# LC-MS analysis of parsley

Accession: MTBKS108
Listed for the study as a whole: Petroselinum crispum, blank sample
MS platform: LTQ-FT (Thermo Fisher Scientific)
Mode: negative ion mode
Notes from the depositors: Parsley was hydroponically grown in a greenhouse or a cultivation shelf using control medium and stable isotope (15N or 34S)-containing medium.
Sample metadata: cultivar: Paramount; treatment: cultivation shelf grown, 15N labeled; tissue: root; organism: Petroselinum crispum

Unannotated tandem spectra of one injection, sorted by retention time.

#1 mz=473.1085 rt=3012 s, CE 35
268.103: 36; 269.105: 100; 270.112: 13; 283.195: 2; 311.090: 6
312.232: 1; 341.159: 2; 413.302: 2

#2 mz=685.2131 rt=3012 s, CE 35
249.084: 2; 311.090: 72; 312.222: 35; 344.314: 3; 355.234: 37
356.265: 28; 373.205: 21; 374.274: 22; 391.239: 2; 411.166: 2
455.409: 2; 477.430: 2; 523.310: 18; 524.487: 4; 590.392: 1
596.350: 2; 650.138: 2; 655.809: 12; 656.453: 17; 667.373: 36
668.265: 100; 668.921: 2

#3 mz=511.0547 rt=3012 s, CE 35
167.036: 1; 241.072: 100; 269.148: 8; 341.149: 2; 467.194: 3

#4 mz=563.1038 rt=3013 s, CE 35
225.087: 1; 255.291: 1; 269.074: 100; 270.067: 81; 283.978: 2
311.121: 2; 312.250: 1; 371.204: 1; 385.139: 3; 386.208: 2
431.143: 11; 432.266: 19; 441.074: 1; 443.149: 4; 444.364: 4
533.542: 2; 534.494: 2

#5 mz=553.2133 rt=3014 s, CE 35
201.157: 24; 255.191: 11; 273.218: 9; 278.870: 6; 307.280: 15
315.319: 11; 327.243: 5; 343.254: 13; 345.057: 9; 355.280: 11
395.423: 5; 399.390: 11; 405.082: 8; 417.277: 33; 449.255: 6
453.228: 9; 466.360: 7; 505.483: 11; 509.400: 100; 511.335: 5
517.323: 11; 535.330: 54

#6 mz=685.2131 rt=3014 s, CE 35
301.315: 2; 311.130: 58; 312.168: 35; 325.259: 3; 343.078: 4
344.318: 2; 355.172: 30; 356.267: 33; 373.217: 21; 374.259: 17
413.441: 2; 477.346: 2; 505.431: 2; 523.524: 13; 524.581: 3
533.101: 2; 641.896: 3; 650.289: 4; 656.255: 18; 657.122: 3
667.489: 21; 668.345: 100

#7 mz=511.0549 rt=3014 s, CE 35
167.072: 1; 199.181: 1; 240.981: 100; 269.077: 9; 341.187: 1
343.215: 2; 467.310: 4

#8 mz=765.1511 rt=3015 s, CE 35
617.292: 14; 635.271: 4; 677.127: 100; 677.784: 1; 717.441: 2
720.401: 3; 721.035: 3; 747.270: 3

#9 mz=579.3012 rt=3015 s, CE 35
198.184: 3; 333.075: 3; 361.117: 5; 369.310: 5; 373.152: 93
374.090: 4; 383.271: 7; 429.348: 8; 449.365: 4; 483.558: 4
491.547: 3; 493.342: 6; 505.104: 6; 517.167: 4; 519.555: 3
533.478: 100; 535.351: 54; 536.674: 5; 537.496: 6; 543.277: 3
559.573: 3; 561.149: 20

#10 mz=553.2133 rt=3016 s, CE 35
201.061: 5; 267.139: 1; 327.126: 3; 373.356: 1; 377.120: 3
389.415: 3; 391.461: 1; 395.380: 2; 399.288: 5; 406.095: 1
416.885: 2; 425.264: 3; 509.387: 100; 510.988: 2; 517.070: 1
521.517: 5; 535.237: 5

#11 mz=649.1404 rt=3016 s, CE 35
340.151: 3; 441.458: 4; 447.210: 3; 453.891: 5; 455.139: 4
467.424: 3; 471.679: 4; 472.286: 6; 499.397: 3; 527.476: 4
574.394: 3; 587.374: 17; 588.345: 67; 589.219: 97; 589.908: 5
603.218: 5; 604.337: 15; 605.292: 81; 606.285: 80; 607.400: 100
630.023: 4; 631.124: 7

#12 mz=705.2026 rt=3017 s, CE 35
269.080: 33; 293.178: 1; 435.349: 8; 545.274: 100; 546.411: 1
563.235: 43; 585.197: 2; 661.351: 1; 687.368: 2
